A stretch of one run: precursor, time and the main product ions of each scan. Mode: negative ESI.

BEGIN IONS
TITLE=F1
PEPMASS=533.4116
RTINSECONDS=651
473.3853 100
474.3885 33
475.3848 9
END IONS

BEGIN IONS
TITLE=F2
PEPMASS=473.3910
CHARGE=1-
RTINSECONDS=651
161.0992 4
219.0880 9
387.2738 4
387.2834 5
457.3530 15
473.3876 100
END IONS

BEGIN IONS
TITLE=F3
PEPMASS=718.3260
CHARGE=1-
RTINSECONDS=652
312.2913 100
313.2945 15
578.2686 4
END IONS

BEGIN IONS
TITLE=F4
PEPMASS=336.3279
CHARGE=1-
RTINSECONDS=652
263.0280 12
336.3292 100
END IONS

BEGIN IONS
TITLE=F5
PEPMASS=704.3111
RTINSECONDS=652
312.2908 23
313.2922 15
641.5717 17
642.5757 100
643.5775 70
643.6260 5
644.5756 15
661.5723 5
702.5361 6
END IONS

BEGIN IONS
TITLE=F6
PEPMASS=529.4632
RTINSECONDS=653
527.4441 27
529.4660 100
END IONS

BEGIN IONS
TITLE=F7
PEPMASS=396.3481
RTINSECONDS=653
336.3301 100
END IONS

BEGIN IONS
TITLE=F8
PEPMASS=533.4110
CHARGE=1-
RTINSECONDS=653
473.3856 100
474.3881 35
475.3836 6
END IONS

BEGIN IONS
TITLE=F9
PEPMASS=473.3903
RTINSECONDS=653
116.9300 3
145.0520 3
219.0893 13
221.0815 3
387.2756 10
457.3526 11
473.3852 100
END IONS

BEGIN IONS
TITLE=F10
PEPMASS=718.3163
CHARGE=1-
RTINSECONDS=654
312.2910 100
313.2946 24
END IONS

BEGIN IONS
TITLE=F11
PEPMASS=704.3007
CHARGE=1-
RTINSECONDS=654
126.9059 6
312.2900 17
312.2943 17
313.2992 7
641.5735 14
642.5759 100
643.5444 3
643.5771 58
644.5797 19
645.5798 7
702.5455 4
END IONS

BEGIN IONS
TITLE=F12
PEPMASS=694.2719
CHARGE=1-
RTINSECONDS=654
174.8392 98
218.8333 100
365.1620 71
END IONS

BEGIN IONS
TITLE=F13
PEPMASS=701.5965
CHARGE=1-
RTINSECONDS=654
312.2924 10
436.6783 2
641.5733 100
642.5765 44
643.5762 12
END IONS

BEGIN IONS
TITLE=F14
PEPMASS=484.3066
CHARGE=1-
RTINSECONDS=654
312.2920 100
END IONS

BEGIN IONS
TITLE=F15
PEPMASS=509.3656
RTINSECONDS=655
363.1864 100
364.1932 37
433.2599 63
END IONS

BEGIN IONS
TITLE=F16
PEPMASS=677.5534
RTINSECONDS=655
531.3716 73
617.4828 100
END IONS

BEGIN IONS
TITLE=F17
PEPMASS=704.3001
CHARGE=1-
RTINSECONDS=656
126.9055 4
290.1007 3
312.2911 36
313.2976 7
641.5610 7
641.5663 7
642.3018 3
642.5761 100
643.5750 47
644.5429 4
644.5793 10
645.5714 4
646.5270 3
702.5380 5
END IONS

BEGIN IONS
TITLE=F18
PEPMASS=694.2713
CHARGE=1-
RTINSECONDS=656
126.9055 100
634.5840 78
677.4514 83
END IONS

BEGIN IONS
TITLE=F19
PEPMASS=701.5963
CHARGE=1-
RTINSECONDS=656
312.2903 5
641.5737 100
642.5758 46
643.5776 10
END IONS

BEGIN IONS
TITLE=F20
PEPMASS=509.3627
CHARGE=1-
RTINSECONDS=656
363.1861 100
END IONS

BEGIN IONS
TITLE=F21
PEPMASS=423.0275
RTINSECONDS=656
319.2626 86
343.1275 61
365.1641 77
365.2861 100
END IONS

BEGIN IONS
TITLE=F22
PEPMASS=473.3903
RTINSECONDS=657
219.0899 4
387.2752 8
457.3570 3
473.3853 100
END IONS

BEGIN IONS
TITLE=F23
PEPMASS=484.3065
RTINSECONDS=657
191.0373 100
END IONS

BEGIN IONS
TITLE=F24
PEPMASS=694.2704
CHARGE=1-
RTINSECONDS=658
126.9045 100
677.4450 56
677.5161 53
END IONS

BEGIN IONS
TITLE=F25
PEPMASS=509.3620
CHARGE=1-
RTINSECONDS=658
126.9061 40
363.1749 61
433.2641 100
END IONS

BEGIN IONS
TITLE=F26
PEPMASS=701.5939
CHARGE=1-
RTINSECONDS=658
312.2903 8
641.5730 100
642.5764 55
643.5728 16
END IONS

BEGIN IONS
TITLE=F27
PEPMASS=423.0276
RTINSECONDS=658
254.9889 69
365.1650 100
END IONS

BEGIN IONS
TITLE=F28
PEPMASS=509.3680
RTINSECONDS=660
126.9048 100
363.1871 91
433.2628 50
END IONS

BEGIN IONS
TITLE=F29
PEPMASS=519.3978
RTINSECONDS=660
473.3862 100
474.3864 38
475.3846 7
END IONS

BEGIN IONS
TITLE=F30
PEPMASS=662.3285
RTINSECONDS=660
126.9059 7
307.9432 11
363.1849 29
531.3705 24
532.3496 8
601.4513 34
602.4512 14
617.4832 100
618.4874 21
END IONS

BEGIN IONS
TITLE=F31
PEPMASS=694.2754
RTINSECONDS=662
126.9049 75
677.4515 100
END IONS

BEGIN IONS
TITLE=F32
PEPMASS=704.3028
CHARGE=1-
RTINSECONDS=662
126.9033 5
256.2647 4
298.2755 4
312.2908 21
313.2946 5
641.5735 12
642.5759 100
643.5747 42
644.5716 18
645.5887 6
END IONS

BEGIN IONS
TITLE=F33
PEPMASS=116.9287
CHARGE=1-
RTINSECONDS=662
100.9260 46
116.9290 100
END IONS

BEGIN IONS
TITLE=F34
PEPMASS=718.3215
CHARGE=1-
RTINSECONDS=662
312.2915 100
313.2945 24
578.2711 2
END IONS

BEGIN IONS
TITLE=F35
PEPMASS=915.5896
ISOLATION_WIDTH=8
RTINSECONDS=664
126.9024 5
130.9448 3
255.2345 4
608.3997 2
913.5891 5
914.5885 3
915.3463 2
915.5992 100
916.6015 62
917.6051 22
918.4898 2
918.6006 4
1386.2338 2
END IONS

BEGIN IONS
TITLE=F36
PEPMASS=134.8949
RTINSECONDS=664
134.8949 100
END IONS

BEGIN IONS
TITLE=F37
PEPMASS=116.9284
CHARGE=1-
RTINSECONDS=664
100.1462 1
100.9259 34
116.9286 100
END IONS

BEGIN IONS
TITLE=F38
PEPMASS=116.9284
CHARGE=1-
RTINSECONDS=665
100.9258 35
101.9337 1
116.9286 100
END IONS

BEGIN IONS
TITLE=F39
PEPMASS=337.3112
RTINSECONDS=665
336.3280 34
337.3130 100
END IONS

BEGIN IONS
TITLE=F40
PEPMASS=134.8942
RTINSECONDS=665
100.9266 13
134.8938 100
END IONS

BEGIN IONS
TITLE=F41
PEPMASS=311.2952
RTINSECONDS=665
221.0681 100
275.8814 91
END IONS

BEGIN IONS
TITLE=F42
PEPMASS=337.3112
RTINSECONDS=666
336.3281 12
337.3124 100
END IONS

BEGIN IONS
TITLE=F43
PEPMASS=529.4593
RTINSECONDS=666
527.4483 12
529.4641 100
END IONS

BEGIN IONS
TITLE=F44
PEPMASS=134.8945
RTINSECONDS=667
100.9258 14
134.8946 100
END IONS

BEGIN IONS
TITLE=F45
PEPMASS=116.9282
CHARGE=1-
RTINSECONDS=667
100.2519 1
100.9260 39
116.9286 100
END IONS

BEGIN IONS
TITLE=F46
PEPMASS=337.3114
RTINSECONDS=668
337.3112 100
END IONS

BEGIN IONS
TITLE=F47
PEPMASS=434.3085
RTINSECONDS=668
116.9277 53
312.2883 48
337.3155 100
END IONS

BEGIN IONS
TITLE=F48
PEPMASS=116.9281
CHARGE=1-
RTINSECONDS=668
100.2736 1
100.8870 1
100.9260 44
116.9282 100
END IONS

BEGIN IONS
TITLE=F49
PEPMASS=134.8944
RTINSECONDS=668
134.8947 100
END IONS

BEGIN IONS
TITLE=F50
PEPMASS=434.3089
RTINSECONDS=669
337.3124 100
END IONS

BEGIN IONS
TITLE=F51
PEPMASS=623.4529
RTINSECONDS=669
113.0251 39
135.0469 33
171.1384 43
237.1482 34
243.1595 35
251.1626 24
255.1586 34
319.1936 67
320.1984 29
363.1823 74
364.1841 45
367.2896 40
449.3315 31
493.3161 61
533.3528 50
623.4469 100
END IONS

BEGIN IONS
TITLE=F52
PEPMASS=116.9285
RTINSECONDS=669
100.9258 43
116.9288 100
END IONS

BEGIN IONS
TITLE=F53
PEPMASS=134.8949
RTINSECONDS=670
134.8942 100
END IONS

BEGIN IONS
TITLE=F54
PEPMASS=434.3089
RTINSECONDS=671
312.2958 100
317.0391 74
END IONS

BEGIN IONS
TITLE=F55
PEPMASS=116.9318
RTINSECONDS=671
100.9260 34
116.9288 100
END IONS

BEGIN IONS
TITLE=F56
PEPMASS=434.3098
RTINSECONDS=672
139.0225 44
312.2916 100
END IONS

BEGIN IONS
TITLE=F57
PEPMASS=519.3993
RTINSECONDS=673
473.3864 100
473.4691 5
474.0439 6
474.3905 27
END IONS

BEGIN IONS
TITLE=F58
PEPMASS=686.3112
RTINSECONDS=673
130.9449 19
134.8954 19
641.5750 100
642.5714 17
END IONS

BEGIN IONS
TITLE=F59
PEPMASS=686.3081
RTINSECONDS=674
134.8959 38
313.2939 18
641.5724 100
642.5759 59
END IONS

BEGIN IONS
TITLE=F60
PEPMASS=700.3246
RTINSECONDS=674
126.9051 3
284.2948 3
312.2910 7
313.2928 5
386.3362 3
476.2716 2
516.2912 3
641.5726 100
642.5753 27
642.6190 3
643.5778 5
END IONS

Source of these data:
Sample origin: Asparagopsis taxiformis
Mass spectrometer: Bruker timsTOF
Material: gametophyte thalli
Time: Spring
Sampling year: 2023
Sample: site: Shikmona
Study: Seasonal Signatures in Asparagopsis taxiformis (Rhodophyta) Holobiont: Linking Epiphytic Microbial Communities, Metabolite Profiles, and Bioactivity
